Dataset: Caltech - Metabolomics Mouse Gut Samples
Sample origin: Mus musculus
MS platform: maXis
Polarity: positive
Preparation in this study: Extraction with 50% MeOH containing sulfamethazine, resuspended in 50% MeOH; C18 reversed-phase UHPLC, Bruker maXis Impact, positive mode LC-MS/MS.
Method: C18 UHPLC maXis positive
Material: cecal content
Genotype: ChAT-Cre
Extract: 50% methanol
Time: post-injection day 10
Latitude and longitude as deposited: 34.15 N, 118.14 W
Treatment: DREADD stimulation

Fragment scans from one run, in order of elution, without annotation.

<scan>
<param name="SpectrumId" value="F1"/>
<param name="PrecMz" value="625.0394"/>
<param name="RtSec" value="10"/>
<mz_array>331.9554 393.9725 413.9789 415.9728 455.9881 475.9947 477.9898 540.0069 541.0099 558.0176 622.0289 623.0314</mz_array>
<intensity_array>1 2 1 2 2 2 4 11 2 4 100 19</intensity_array>
</scan>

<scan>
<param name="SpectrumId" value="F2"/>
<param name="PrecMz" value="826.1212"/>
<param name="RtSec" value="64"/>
<mz_array>188.0708 189.0738 205.0983 622.0273 623.0294</mz_array>
<intensity_array>36 7 14 100 15</intensity_array>
</scan>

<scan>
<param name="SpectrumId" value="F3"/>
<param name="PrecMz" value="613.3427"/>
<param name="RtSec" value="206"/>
<mz_array>84.0476 86.0976 120.0798 129.1028 136.0771 143.1141 159.0919 169.1355 171.1149 185.1283 197.1298 215.1407 235.1068 242.1508 243.1098 243.1349 272.1725 285.1595 286.1396 523.2650 568.2789 613.3422</mz_array>
<intensity_array>3 6 8 4 4 3 10 4 4 5 5 7 4 8 4 4 3 4 7 4 4 100</intensity_array>
</scan>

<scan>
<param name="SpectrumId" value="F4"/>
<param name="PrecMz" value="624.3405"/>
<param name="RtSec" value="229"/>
<mz_array>289.9442 331.9546 351.9600 393.9717 413.9780 415.9723 455.9898 475.9941 477.9906 540.0057 541.0089 558.0159 622.0289</mz_array>
<intensity_array>1 1 1 3 2 2 2 3 5 13 2 4 100</intensity_array>
</scan>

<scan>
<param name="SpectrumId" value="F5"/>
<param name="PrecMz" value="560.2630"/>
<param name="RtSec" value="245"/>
<mz_array>86.0963 477.3676 558.2433 560.2642</mz_array>
<intensity_array>5 3 3 100</intensity_array>
</scan>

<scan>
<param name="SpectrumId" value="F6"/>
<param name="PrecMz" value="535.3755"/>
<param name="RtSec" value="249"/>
<mz_array>84.0823 120.0802 147.1157 148.0050 150.0046 227.1432 335.2403 336.2408 375.2426 393.2390 411.2495 412.2613 499.3542 500.2418 500.3165 501.2500 501.3698 502.2489 517.3636 518.2526 518.3627 535.3724</mz_array>
<intensity_array>5 5 7 100 5 6 6 9 6 14 68 18 10 23 6 10 6 6 19 39 10 38</intensity_array>
</scan>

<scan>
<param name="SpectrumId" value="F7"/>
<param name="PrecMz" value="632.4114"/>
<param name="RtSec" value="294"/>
<mz_array>271.1688 335.2361 353.2491 354.2507 355.2648 371.2589 372.2617 399.2413 408.2410 408.7437 417.2466 426.2546 426.7542 427.2152 427.2559 429.2615 430.2704 445.2256 446.2305 463.2374 481.2487 482.2497</mz_array>
<intensity_array>19 35 100 26 28 56 15 16 23 14 33 41 31 43 16 54 14 76 24 41 61 16</intensity_array>
</scan>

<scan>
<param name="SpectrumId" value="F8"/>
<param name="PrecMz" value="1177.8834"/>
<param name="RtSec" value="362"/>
<mz_array>243.2112 339.2695 340.2744 357.2798 358.2833 359.2856 375.2899 376.2946 393.2999 767.5804 768.5858 785.5919 786.5945 787.5983</mz_array>
<intensity_array>1 6 2 100 26 3 16 5 2 2 1 12 7 2</intensity_array>
</scan>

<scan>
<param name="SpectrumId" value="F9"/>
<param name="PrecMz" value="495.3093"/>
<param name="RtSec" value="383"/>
<mz_array>494.2935 495.3069</mz_array>
<intensity_array>3 100</intensity_array>
</scan>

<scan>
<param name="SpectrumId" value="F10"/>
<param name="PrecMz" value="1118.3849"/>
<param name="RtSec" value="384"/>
<mz_array>495.3094 497.3604 498.3642 499.3633 515.3755 643.8992 644.0114 644.8690 645.0115 646.0274</mz_array>
<intensity_array>4 34 14 4 3 3 100 2 18 3</intensity_array>
</scan>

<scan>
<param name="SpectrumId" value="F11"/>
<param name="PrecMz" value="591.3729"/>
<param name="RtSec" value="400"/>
<mz_array>533.3710 534.3780 591.3702</mz_array>
<intensity_array>14 4 100</intensity_array>
</scan>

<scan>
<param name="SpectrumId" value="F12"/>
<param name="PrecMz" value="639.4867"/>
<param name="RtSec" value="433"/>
<mz_array>321.2131 322.2122 339.2225 340.2259 357.2327 358.2338 375.1956 375.2412 376.2483 639.4858</mz_array>
<intensity_array>24 5 94 26 100 19 3 29 5 25</intensity_array>
</scan>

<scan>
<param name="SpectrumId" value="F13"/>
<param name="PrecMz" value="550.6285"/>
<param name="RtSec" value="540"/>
<mz_array>298.3505 550.6278</mz_array>
<intensity_array>4 100</intensity_array>
</scan>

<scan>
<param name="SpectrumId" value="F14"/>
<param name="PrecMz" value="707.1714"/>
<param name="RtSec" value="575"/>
<mz_array>287.0128 707.1729</mz_array>
<intensity_array>5 100</intensity_array>
</scan>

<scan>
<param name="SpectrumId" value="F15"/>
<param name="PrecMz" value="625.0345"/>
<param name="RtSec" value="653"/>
<mz_array>331.9545 351.9607 393.9720 413.9777 415.9742 455.9883 475.9951 477.9887 540.0065 541.0094 558.0178 622.0288 623.0318</mz_array>
<intensity_array>1 1 2 2 2 2 2 4 12 2 4 100 19</intensity_array>
</scan>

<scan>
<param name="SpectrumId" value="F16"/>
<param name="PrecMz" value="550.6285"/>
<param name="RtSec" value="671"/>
<mz_array>494.0012 547.3643 550.6298</mz_array>
<intensity_array>6 5 100</intensity_array>
</scan>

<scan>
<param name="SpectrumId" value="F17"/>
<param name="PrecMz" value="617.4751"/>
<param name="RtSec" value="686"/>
<mz_array>331.9575 352.9492 393.9718 413.9838 455.9846 475.9985 477.9903 540.0039 558.0065 559.5186 560.5179 561.5193 615.5773</mz_array>
<intensity_array>4 4 10 5 7 4 6 24 4 100 29 9 4</intensity_array>
</scan>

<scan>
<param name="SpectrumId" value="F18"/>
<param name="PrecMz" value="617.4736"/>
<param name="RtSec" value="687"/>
<mz_array>80.9442 123.9981 393.9782 411.9884 413.9777 415.9838 475.9902 477.9911 540.0037 558.0117 559.5169 560.5236 561.5092 615.5778</mz_array>
<intensity_array>10 6 17 6 12 9 14 15 49 15 100 31 9 15</intensity_array>
</scan>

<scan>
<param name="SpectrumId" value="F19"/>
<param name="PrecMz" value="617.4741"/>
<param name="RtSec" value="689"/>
<mz_array>158.9646 216.9220 393.9788 413.9790 415.9783 455.9934 475.9908 477.9910 540.0021 558.0179 559.5204 615.5872</mz_array>
<intensity_array>16 21 21 28 19 33 26 17 100 58 94 27</intensity_array>
</scan>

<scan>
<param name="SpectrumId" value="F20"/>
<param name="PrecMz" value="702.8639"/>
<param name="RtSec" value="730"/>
<mz_array>90.9776 158.9651 226.9513 227.9552 280.8934 294.9380 362.9246 430.9148</mz_array>
<intensity_array>11 20 100 4 3 3 15 4</intensity_array>
</scan>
